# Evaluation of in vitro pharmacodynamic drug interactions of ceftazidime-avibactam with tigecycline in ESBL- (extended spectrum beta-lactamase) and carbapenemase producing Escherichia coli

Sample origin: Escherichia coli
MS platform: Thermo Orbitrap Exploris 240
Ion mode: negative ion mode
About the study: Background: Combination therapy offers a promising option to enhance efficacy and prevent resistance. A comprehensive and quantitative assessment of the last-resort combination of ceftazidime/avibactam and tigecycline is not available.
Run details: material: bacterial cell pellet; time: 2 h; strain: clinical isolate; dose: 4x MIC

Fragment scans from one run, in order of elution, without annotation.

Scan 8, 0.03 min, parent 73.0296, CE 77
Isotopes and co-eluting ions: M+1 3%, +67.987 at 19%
(73.030 999)

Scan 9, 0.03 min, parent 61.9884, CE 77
(61.988 999)
(45.994 84)

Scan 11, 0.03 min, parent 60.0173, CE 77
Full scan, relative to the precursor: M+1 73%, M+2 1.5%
(60.017 999)
(59.985 29)

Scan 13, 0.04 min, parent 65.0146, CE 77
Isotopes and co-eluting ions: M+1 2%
(65.015 999)
(64.007 33)

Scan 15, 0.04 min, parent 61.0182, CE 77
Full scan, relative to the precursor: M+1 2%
(61.018 999)
(60.993 15)

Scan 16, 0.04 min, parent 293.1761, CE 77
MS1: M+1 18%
(221.155 999)
(236.106 587)
(220.147 510)
(192.116 78)
(71.014 61)
(274.882 58)
(293.180 55)
(96.960 32)
(193.160 23)
(218.095 22)
(252.737 18)
(95.906 18)
(75.997 17)
(242.189 16)

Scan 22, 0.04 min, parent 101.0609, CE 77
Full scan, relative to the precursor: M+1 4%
(101.061 999)
(42.978 47)

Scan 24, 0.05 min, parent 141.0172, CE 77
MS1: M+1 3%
(59.014 999)
(113.070 25)

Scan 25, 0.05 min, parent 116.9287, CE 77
(116.929 999)
(99.926 404)
(90.010 95)
(65.989 22)

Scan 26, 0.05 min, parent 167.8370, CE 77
(132.868 999)
(167.837 181)
(50.409 63)
(49.567 50)

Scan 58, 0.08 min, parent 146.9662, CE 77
(61.988 999)
(57.976 96)
(120.058 92)
(105.046 83)
(45.993 55)
(117.070 50)
(42.001 49)
(42.989 44)

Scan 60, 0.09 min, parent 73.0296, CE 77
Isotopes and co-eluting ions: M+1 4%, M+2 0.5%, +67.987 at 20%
(73.030 999)
(42.924 6)

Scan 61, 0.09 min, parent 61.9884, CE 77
(61.988 999)
(45.994 95)

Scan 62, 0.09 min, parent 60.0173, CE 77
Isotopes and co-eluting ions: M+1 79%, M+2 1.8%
(60.017 999)
(59.985 25)

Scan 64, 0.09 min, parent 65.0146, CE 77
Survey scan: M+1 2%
(65.015 999)
(64.007 45)

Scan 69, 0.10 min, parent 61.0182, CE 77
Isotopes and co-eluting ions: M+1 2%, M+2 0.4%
(61.018 999)
(60.993 12)

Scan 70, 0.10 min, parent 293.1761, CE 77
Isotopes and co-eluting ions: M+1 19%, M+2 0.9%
(221.155 999)
(236.106 555)
(220.147 519)
(192.115 62)
(96.960 51)
(71.014 50)
(274.882 47)
(293.180 40)
(193.161 25)
(186.060 18)

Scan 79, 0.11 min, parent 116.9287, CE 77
(116.929 999)
(99.926 376)
(90.010 67)

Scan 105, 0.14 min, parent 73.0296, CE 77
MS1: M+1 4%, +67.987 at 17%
(73.030 999)

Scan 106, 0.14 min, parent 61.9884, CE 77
(61.988 999)
(45.994 87)

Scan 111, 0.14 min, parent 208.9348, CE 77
(168.848 999)
(150.341 987)
(84.266 951)
(80.737 932)
(69.577 927)
(63.258 894)

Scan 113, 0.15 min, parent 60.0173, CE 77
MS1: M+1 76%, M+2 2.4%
(60.017 999)
(59.985 18)

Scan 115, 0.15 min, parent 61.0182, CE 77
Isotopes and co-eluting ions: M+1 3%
(61.018 999)
(60.993 11)

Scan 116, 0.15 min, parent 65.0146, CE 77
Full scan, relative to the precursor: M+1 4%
(65.015 999)
(64.007 26)

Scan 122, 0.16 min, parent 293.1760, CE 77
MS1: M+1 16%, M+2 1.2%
(221.155 999)
(236.105 661)
(220.147 512)
(274.884 67)
(192.116 60)
(71.014 57)
(293.178 51)
(96.960 39)
(193.161 34)
(236.075 31)
(214.914 24)
(79.958 23)
(177.092 16)
(274.915 16)
(282.962 15)
(111.017 14)
(221.254 13)

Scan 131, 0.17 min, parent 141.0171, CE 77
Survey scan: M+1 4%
(59.014 999)
(113.071 29)
(44.963 19)

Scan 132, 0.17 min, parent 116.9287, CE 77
(116.929 999)
(99.926 296)
(90.010 24)

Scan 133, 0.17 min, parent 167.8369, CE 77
(132.868 999)
(167.837 165)
(69.291 73)
(114.106 55)
(64.794 53)

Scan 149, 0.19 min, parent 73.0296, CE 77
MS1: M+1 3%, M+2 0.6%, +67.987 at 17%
(73.030 999)

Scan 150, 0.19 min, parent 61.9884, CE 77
(61.988 999)
(45.994 72)

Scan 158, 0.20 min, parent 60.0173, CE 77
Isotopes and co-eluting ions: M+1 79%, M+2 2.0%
(60.017 999)
(59.985 34)

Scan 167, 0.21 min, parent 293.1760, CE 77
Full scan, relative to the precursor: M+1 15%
(221.155 999)
(236.106 725)
(220.147 521)
(274.882 80)
(71.014 80)
(192.116 66)
(293.180 57)
(193.160 40)
(236.075 29)
(96.960 20)
(148.054 20)
(79.958 19)
(218.096 19)
(213.097 15)

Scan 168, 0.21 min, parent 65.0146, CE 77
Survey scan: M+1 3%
(65.015 999)
(64.007 29)

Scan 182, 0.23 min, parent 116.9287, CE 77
(116.929 999)
(99.926 377)
(90.010 95)
(105.978 22)
(67.893 20)
(76.044 19)
(90.016 17)

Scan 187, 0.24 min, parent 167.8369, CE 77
(132.868 999)
(167.836 114)
(110.983 67)
(103.133 63)

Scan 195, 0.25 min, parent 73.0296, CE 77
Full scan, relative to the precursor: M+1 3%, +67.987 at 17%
(73.030 999)
(55.926 5)

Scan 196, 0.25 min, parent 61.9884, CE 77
(61.988 999)
(45.994 90)

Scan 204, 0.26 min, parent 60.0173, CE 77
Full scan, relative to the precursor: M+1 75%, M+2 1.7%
(60.017 999)
(59.985 20)

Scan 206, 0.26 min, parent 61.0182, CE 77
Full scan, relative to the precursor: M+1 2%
(61.018 999)
(60.993 11)

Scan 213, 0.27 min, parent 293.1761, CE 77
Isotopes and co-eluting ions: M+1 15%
(221.155 999)
(236.106 703)
(220.147 468)
(71.014 76)
(274.880 68)
(293.179 62)
(192.116 60)
(96.961 31)
(193.160 30)
(218.095 26)
(236.075 24)
(221.196 21)
(71.971 13)

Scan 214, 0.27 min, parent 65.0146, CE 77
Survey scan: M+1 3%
(65.015 999)
(64.007 42)

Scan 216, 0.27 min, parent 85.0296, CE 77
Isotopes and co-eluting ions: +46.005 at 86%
(85.030 999)
(46.683 245)

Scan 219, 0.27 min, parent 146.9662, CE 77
(61.989 999)
(105.047 78)
(45.994 73)
(120.057 57)
(41.015 56)
(115.865 49)

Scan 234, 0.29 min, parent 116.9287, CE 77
(116.929 999)
(99.926 388)
(90.010 64)
(79.512 19)
(41.591 19)
(42.308 18)
(43.647 18)

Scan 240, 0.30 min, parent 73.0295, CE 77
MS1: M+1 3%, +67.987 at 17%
(73.030 999)

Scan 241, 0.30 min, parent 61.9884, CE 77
(61.988 999)
(45.994 83)

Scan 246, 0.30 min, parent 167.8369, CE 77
(132.868 999)
(167.837 113)
(78.574 48)
(52.039 37)

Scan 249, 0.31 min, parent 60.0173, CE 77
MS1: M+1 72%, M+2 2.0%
(60.017 999)
(59.985 24)

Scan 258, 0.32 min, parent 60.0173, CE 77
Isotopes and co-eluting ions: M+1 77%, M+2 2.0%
(50.685 999)
(44.683 953)
(51.184 813)

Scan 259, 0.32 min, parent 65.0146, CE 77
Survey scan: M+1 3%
(65.015 999)
(64.007 19)

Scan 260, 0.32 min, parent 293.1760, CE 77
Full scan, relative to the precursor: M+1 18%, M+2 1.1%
(221.155 999)
(236.106 688)
(220.147 491)
(274.881 82)
(293.178 53)
(71.014 53)
(192.115 45)
(193.159 30)
(96.961 25)
(214.916 21)
(51.073 16)
(113.991 15)
